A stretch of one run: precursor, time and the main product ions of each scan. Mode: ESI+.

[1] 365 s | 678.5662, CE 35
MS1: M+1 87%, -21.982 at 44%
m=615.4968 i=1000, m=277.2158 i=593, m=184.0728 i=337, m=351.2535 i=212, m=339.2889 i=189, m=81.0695 i=112, m=289.0039 i=93, m=423.7134 i=88, m=644.4115 i=83, m=328.3581 i=82

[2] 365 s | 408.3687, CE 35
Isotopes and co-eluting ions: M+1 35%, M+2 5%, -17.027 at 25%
m=89.0595 i=1000, m=195.1226 i=905, m=80.9477 i=716, m=177.9960 i=539, m=316.3355 i=506, m=150.0017 i=496, m=349.6601 i=463, m=299.0308 i=427, m=229.8375 i=418, m=333.9115 i=408

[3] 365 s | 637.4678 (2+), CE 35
m=173.4559 i=1000, m=173.4657 i=935, m=133.0854 i=421, m=534.7405 i=215, m=953.2060 i=191, m=428.8812 i=184, m=879.5082 i=172, m=499.0540 i=167, m=228.0475 i=161, m=860.5214 i=161

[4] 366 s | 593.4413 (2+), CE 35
m=167.1174 i=1000, m=173.4594 i=425, m=595.4820 i=274, m=165.0906 i=94, m=958.3406 i=51, m=133.0858 i=49, m=282.1695 i=43

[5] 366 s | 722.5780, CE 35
m=184.0743 i=1000, m=185.0770 i=351, m=422.3790 i=205, m=186.0782 i=175, m=295.9946 i=163, m=528.7955 i=161, m=556.6722 i=159, m=694.5363 i=151, m=452.4470 i=148, m=84.1173 i=144

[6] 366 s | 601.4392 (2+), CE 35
m=173.4587 i=1000, m=133.0857 i=396, m=177.1116 i=213, m=173.4683 i=208, m=417.2601 i=197, m=134.0890 i=181, m=585.4500 i=127, m=336.8923 i=119, m=1160.3243 i=112, m=222.1431 i=111

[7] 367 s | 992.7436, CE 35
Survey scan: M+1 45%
m=133.0854 i=1000, m=513.0925 i=909, m=964.8579 i=842, m=277.8337 i=807, m=177.0391 i=721, m=352.1080 i=707, m=244.0989 i=703, m=426.8371 i=703, m=156.0537 i=671, m=194.0229 i=649

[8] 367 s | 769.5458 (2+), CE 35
m=133.0855 i=1000, m=173.4568 i=450, m=177.1117 i=421, m=769.5441 i=283, m=173.4663 i=266, m=221.1380 i=208, m=341.3407 i=151, m=385.3672 i=137, m=1169.8496 i=136, m=761.5374 i=124

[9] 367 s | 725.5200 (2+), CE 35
m=173.4579 i=1000, m=133.0855 i=781, m=177.1115 i=298, m=173.4675 i=249, m=134.0888 i=169, m=221.1377 i=168, m=718.0157 i=123, m=1080.7877 i=116, m=302.0029 i=107, m=250.4088 i=105

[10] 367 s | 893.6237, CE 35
m=538.2427 i=1000, m=133.0854 i=927, m=821.2758 i=899, m=505.4503 i=838, m=827.6604 i=827, m=679.2414 i=799, m=825.3721 i=799, m=244.1560 i=751, m=343.9660 i=730, m=556.3780 i=707

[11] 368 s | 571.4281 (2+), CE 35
m=173.4614 i=1000, m=133.0855 i=547, m=555.4380 i=305, m=371.2278 i=217, m=134.0886 i=215, m=177.1116 i=206, m=573.3616 i=206, m=373.2338 i=149, m=199.1244 i=131, m=221.1383 i=129

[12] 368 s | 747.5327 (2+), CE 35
m=173.4617 i=1000, m=133.0855 i=600, m=177.1117 i=394, m=221.1378 i=277, m=1165.8040 i=153, m=274.0960 i=114, m=713.3126 i=110, m=775.7896 i=105, m=341.3404 i=103, m=721.3050 i=100

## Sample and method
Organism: Homo sapiens
MS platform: Obitrap ID-X Tribrid
Clinical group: deceased body donor
Method: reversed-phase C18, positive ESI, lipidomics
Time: 2-10 days (fresh, pre-placement)
Material: tibial bone
Decomposition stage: Fresh
Project: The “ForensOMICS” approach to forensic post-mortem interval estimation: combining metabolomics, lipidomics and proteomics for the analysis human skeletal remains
